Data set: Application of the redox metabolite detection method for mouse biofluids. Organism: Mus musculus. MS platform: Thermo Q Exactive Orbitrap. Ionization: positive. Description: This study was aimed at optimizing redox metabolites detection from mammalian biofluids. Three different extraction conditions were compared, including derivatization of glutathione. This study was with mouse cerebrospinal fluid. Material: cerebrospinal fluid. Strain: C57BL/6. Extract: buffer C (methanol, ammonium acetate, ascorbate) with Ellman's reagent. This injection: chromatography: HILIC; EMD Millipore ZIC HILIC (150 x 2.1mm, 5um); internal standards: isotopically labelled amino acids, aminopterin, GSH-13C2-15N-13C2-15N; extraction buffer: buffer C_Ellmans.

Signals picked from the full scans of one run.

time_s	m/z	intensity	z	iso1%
391	931.848	2.4e4	-	-
391	483.408	2.3e4	-	-
391	905.832	2.0e4	-	-
393	573.491	8.1e4	-	-
393	148.025	5.9e4	-	-
393	140.118	4.8e4	-	-
393	117.102	4.1e4	-	-
393	270.315	2.7e4	-	-
393	188.129	2.5e4	-	-
393	682.596	2.5e4	-	-
393	254.175	2.0e4	-	-
394	476.394	1.1e5	1	32
394	165.087	8.3e4	-	-
394	182.190	7.8e4	-	-
394	157.061	7.3e4	-	-
394	415.211	7.0e4	-	-
394	417.040	7.0e4	-	-
394	474.009	6.3e4	-	-
394	520.436	4.8e4	-	-
394	222.097	4.6e4	-	-
394	240.142	4.3e4	-	-
394	176.092	4.2e4	-	-
394	404.236	3.9e4	-	-
394	542.959	3.7e4	-	-
394	167.154	3.5e4	-	-
394	183.149	3.5e4	-	-
394	752.513	3.5e4	-	-
394	205.137	3.1e4	-	-
394	112.039	3.1e4	-	-
394	332.999	3.0e4	-	-
394	473.102	3.0e4	-	-
394	166.134	2.9e4	-	-
394	665.465	2.9e4	-	-
394	240.096	2.8e4	-	-
394	223.063	2.7e4	-	-
394	184.108	2.6e4	-	-
394	410.186	2.3e4	-	-
394	158.190	2.3e4	-	-
394	144.175	2.3e4	-	-
394	877.801	2.2e4	-	-
394	189.148	2.2e4	-	-
394	168.149	2.2e4	-	-
394	175.108	2.1e4	-	-
394	322.258	2.0e4	-	-
394	294.263	2.0e4	-	-
396	266.074	7.3e4	-	-
396	200.164	4.8e4	-	-
396	186.076	3.6e4	-	-
396	211.169	3.1e4	-	-
396	107.070	3.1e4	-	-
396	212.164	2.9e4	-	-
396	600.467	2.9e4	-	-
396	142.086	2.6e4	-	-
396	314.146	2.6e4	-	-
396	196.126	2.6e4	-	-
396	288.253	2.2e4	-	-
397	153.091	3.6e4	-	-
397	143.107	3.5e4	-	-
397	183.102	2.7e4	-	-
397	632.968	2.6e4	-	-
397	123.080	2.4e4	-	-
397	194.102	2.3e4	-	-
397	189.123	2.3e4	-	-
399	451.007	7.8e4	-	-
399	230.140	3.9e4	-	-
399	850.782	2.7e4	-	-
399	340.971	2.7e4	-	-
399	185.154	2.3e4	-	-
400	374.062	5.2e4	-	-
400	229.199	2.9e4	-	-
400	278.247	2.5e4	-	-
400	378.357	2.5e4	-	-
400	405.299	2.4e4	-	-
400	616.477	2.3e4	-	-
400	337.143	2.2e4	-	-
400	279.180	2.1e4	-	-
400	334.338	2.0e4	-	-
402	408.272	7.0e4	-	-
402	424.363	6.2e4	-	-
402	380.241	6.1e4	-	-
402	224.113	6.0e4	-	-
402	245.160	5.1e4	-	-
402	170.165	4.6e4	-	-
402	533.387	3.9e4	-	-
402	326.378	3.8e4	-	-
402	205.118	3.4e4	-	-
402	225.072	3.1e4	-	-
402	246.095	2.5e4	-	-
402	118.068	2.4e4	-	-
403	156.138	5.2e4	-	-
403	144.102	1.9e4	-	-
405	123.117	4.8e4	-	-
405	306.300	3.2e4	-	-
405	136.039	3.0e4	-	-
405	193.002	2.6e4	-	-
405	195.061	2.6e4	-	-
405	170.117	2.5e4	-	-
405	247.226	2.3e4	-	-
405	654.950	2.0e4	-	-
405	166.086	1.8e4	-	-
406	360.977	3.7e4	-	-
406	417.376	2.0e4	-	-
406	121.966	1.8e4	-	-
408	109.101	3.2e4	-	-
408	355.116	3.1e4	-	-
408	197.154	2.9e4	-	-
408	284.331	2.8e4	-	-
408	175.112	2.3e4	-	-
408	361.222	2.1e4	-	-
408	251.070	2.1e4	-	-
408	191.128	1.9e4	-	-
409	227.086	7.0e4	-	-
409	166.107	4.7e4	-	-
409	289.273	4.2e4	-	-
409	200.017	2.2e4	-	-
409	180.110	2.1e4	-	-
409	571.460	1.9e4	-	-
411	244.079	7.4e4	-	-
411	367.143	6.3e4	-	-
411	267.058	4.6e4	-	-
411	469.017	3.7e4	-	-
411	557.246	2.9e4	-	-
411	173.119	2.8e4	-	-
411	230.175	2.7e4	-	-
411	372.318	2.4e4	-	-
411	444.404	2.3e4	-	-
411	384.253	2.3e4	-	-
411	416.214	2.2e4	-	-
411	168.138	2.0e4	-	-
412	207.062	4.9e4	-	-
412	139.075	2.6e4	-	-
412	122.060	2.4e4	-	-
412	335.033	2.3e4	-	-
412	268.190	1.8e4	-	-
414	577.413	4.1e4	-	-
414	621.439	3.7e4	-	-
414	188.129	2.7e4	-	-
414	115.075	1.9e4	-	-
415	217.082	3.9e4	-	-
415	378.996	3.1e4	-	-
417	148.097	3.5e4	-	-
417	452.394	2.9e4	-	-
417	160.097	2.5e4	-	-
418	257.074	7.1e4	-	-
418	358.980	6.1e4	-	-
418	521.381	4.2e4	-	-
418	293.134	3.7e4	-	-
418	168.123	3.5e4	-	-
418	118.065	2.7e4	-	-
418	127.050	2.3e4	-	-
418	654.565	2.2e4	-	-
418	464.143	2.2e4	-	-
418	436.303	2.2e4	-	-
418	240.096	2.0e4	-	-
418	201.160	1.7e4	-	-
420	437.345	7.4e4	-	-
420	388.341	2.5e4	-	-
420	326.377	2.2e4	-	-
420	510.311	2.1e4	-	-
420	84.044	1.8e4	-	-
421	493.349	5.0e4	-	-
421	186.149	3.6e4	-	-
421	126.055	3.2e4	-	-
421	175.071	3.1e4	-	-
421	197.053	2.7e4	-	-
421	181.122	2.6e4	-	-
421	169.086	2.1e4	-	-
421	658.509	2.0e4	-	-
421	142.134	1.9e4	-	-
421	878.812	1.8e4	-	-
423	115.123	8.5e4	-	-
423	243.965	6.1e4	-	-
423	129.102	4.9e4	-	-
423	169.170	2.8e4	-	-
423	850.782	2.6e4	-	-
423	158.045	2.3e4	-	-
423	417.238	2.2e4	-	-
423	483.407	2.0e4	-	-
423	194.154	2.0e4	-	-
423	155.010	2.0e4	-	-
424	72.081	7.4e4	-	-
424	193.122	3.0e4	-	-
424	248.076	2.9e4	-	-
424	118.050	2.6e4	-	-
424	293.195	2.3e4	-	-
424	183.138	2.3e4	-	-
424	372.318	2.2e4	-	-
424	180.159	2.2e4	-	-
424	240.180	2.1e4	-	-
424	156.102	2.1e4	-	-
426	362.211	3.9e4	-	-
426	449.293	3.3e4	-	-
426	125.096	3.0e4	-	-
426	193.159	2.8e4	-	-
426	336.016	2.5e4	-	-
427	240.109	4.8e4	-	-
427	123.097	3.2e4	-	-
427	75.093	3.1e4	-	-
427	222.112	3.0e4	-	-
427	111.055	2.9e4	-	-
427	99.055	2.4e4	-	-
427	144.927	2.1e4	-	-
427	213.048	2.1e4	-	-
429	261.121	4.5e4	-	-
429	270.217	3.7e4	-	-
429	332.005	2.4e4	-	-
429	319.284	2.2e4	-	-
430	180.110	2.7e4	-	-
430	284.098	2.3e4	-	-
430	336.105	2.3e4	-	-
430	127.112	2.3e4	-	-
430	177.112	2.1e4	-	-
430	203.143	2.0e4	-	-
430	304.204	2.0e4	-	-
430	270.279	1.7e4	-	-
432	122.096	2.6e4	-	-
432	189.073	2.6e4	-	-
433	759.220	2.7e4	-	-
435	139.018	7.2e4	-	-
435	278.268	2.8e4	-	-
435	189.148	2.6e4	-	-
435	378.357	2.5e4	-	-
435	106.086	2.2e4	-	-
435	319.078	1.7e4	-	-
436	223.063	2.3e4	-	-
436	444.404	2.1e4	-	-
438	280.162	2.6e4	-	-
438	166.071	2.6e4	-	-
438	129.066	2.5e4	-	-
438	329.159	2.2e4	-	-
438	122.060	2.1e4	-	-
438	376.305	1.6e4	-	-
439	153.127	2.7e4	-	-
439	489.360	2.3e4	-	-
439	135.044	2.1e4	-	-
441	187.071	3.4e4	-	-
441	169.086	2.1e4	-	-
441	425.363	1.7e4	-	-
442	90.091	8.9e4	-	-
442	150.998	6.2e4	-	-
442	597.971	3.5e4	-	-
442	122.080	3.3e4	-	-
442	230.175	2.3e4	-	-
442	181.122	2.2e4	-	-
442	600.467	2.1e4	-	-
442	436.959	1.8e4	-	-
442	165.051	1.7e4	-	-
444	123.080	2.6e4	-	-
444	120.089	2.1e4	-	-
444	118.050	2.0e4	-	-
444	234.134	1.9e4	-	-
444	279.180	1.9e4	-	-
444	227.200	1.8e4	-	-
445	121.087	3.8e4	-	-
445	173.081	3.5e4	-	-
445	154.086	2.6e4	-	-
445	203.139	2.6e4	-	-
445	314.146	2.5e4	-	-
445	496.420	2.5e4	-	-
445	188.129	2.4e4	-	-
445	79.021	2.2e4	-	-
445	168.138	2.1e4	-	-
445	410.186	1.9e4	-	-
447	130.067	9.9e4	-	-
447	217.082	7.5e4	-	-
447	422.195	4.4e4	-	-
447	247.092	4.2e4	-	-
447	457.973	3.1e4	-	-
447	411.970	2.8e4	-	-
447	157.122	2.7e4	-	-
447	160.181	2.5e4	-	-
447	131.086	2.4e4	-	-
447	404.235	2.4e4	-	-
447	159.100	2.0e4	-	-
447	125.038	2.0e4	-	-
447	217.107	2.0e4	-	-
447	234.149	2.0e4	-	-
447	166.134	1.8e4	-	-
448	143.040	4.0e4	-	-
448	147.044	3.8e4	-	-
448	239.128	2.9e4	-	-
448	388.341	1.8e4	-	-
450	123.044	5.6e4	-	-
450	257.026	4.0e4	-	-
450	119.049	3.3e4	-	-
450	144.096	2.8e4	-	-
450	144.175	2.4e4	-	-
450	170.129	2.3e4	-	-
450	277.237	2.2e4	-	-
450	200.201	2.1e4	-	-
451	127.076	7.7e4	-	-
451	150.076	3.6e4	-	-
451	236.072	2.9e4	-	-
451	144.927	2.7e4	-	-
451	360.977	2.5e4	-	-
451	171.096	2.1e4	-	-
453	130.067	1.0e5	-	-
453	189.123	9.6e4	-	-
453	241.154	8.4e4	-	-
453	156.074	6.6e4	-	-
453	201.051	3.3e4	-	-
453	270.315	2.3e4	-	-
453	256.175	2.3e4	-	-
453	340.971	2.2e4	-	-
453	175.993	1.8e4	-	-
453	156.990	1.8e4	-	-
455	185.117	2.4e4	-	-
455	124.041	2.3e4	-	-
455	180.102	2.1e4	-	-
455	205.137	1.9e4	-	-
455	254.175	1.9e4	-	-
456	196.980	5.4e4	-	-
456	234.982	2.7e4	-	-
456	193.002	2.4e4	-	-
456	278.012	2.4e4	-	-
456	336.016	2.2e4	-	-
456	132.065	2.1e4	-	-
458	236.113	3.0e4	-	-
458	99.055	2.9e4	-	-
458	111.117	2.5e4	-	-
458	100.024	2.2e4	-	-
458	185.154	2.1e4	-	-
458	180.159	2.0e4	-	-
459	450.022	2.8e4	-	-
459	464.143	2.4e4	-	-
459	273.253	2.3e4	-	-
461	256.092	6.3e4	-	-
461	171.076	3.8e4	-	-
461	186.185	3.2e4	-	-
461	379.030	2.4e4	-	-
461	251.070	2.4e4	-	-
461	760.218	2.3e4	-	-
461	117.139	2.3e4	-	-
461	448.991	2.2e4	-	-
461	197.153	2.1e4	-	-
461	229.199	2.1e4	-	-
461	213.048	1.9e4	-	-
461	120.089	1.8e4	-	-
461	203.143	1.8e4	-	-
461	91.054	1.8e4	-	-
462	146.081	6.6e4	-	-
462	218.987	3.6e4	-	-
462	173.154	3.3e4	-	-
462	193.122	2.5e4	-	-
462	131.107	2.2e4	-	-
462	416.214	2.2e4	-	-
464	268.190	2.4e4	-	-
465	143.081	4.0e4	-	-
465	157.122	2.2e4	-	-
465	196.133	1.7e4	-	-
465	262.165	1.7e4	-	-
465	153.066	1.6e4	-	-
467	161.092	6.3e4	-	-
467	319.284	2.9e4	-	-
467	185.159	2.5e4	-	-
467	115.075	2.5e4	-	-
467	183.138	2.3e4	-	-
467	293.195	2.1e4	-	-
467	158.081	1.9e4	-	-
468	229.154	6.9e4	-	-
468	252.123	2.3e4	-	-
468	200.201	2.0e4	-	-
470	209.003	7.0e4	-	-
471	183.162	9.1e4	-	-
471	222.112	3.5e4	-	-
471	223.063	2.3e4	-	-
471	601.522	2.2e4	-	-
471	229.043	2.2e4	-	-
471	230.175	2.0e4	-	-
473	176.092	3.8e4	-	-
473	198.112	3.5e4	-	-
473	278.086	3.2e4	-	-
473	88.112	2.5e4	-	-
473	124.897	2.5e4	-	-
473	117.139	2.5e4	-	-
473	326.378	2.3e4	-	-
473	658.509	2.2e4	-	-
473	172.141	2.1e4	-	-
473	75.093	1.9e4	-	-
473	346.310	1.8e4	-	-
473	164.136	1.8e4	-	-
474	423.011	3.6e4	-	-
474	155.010	3.4e4	-	-
474	126.895	3.1e4	-	-
474	275.258	2.8e4	-	-
474	215.164	2.6e4	-	-
474	137.096	2.1e4	-	-
474	195.088	2.0e4	-	-
474	337.143	1.8e4	-	-
476	425.027	2.5e4	-	-
477	293.134	2.1e4	-	-
479	185.056	6.0e4	-	-
479	194.010	2.9e4	-	-
479	167.045	2.5e4	-	-
479	343.005	1.9e4	-	-
480	208.045	8.1e4	-	-
480	165.087	7.1e4	-	-
480	340.047	5.0e4	-	-
480	225.048	4.8e4	-	-
480	307.095	4.0e4	-	-
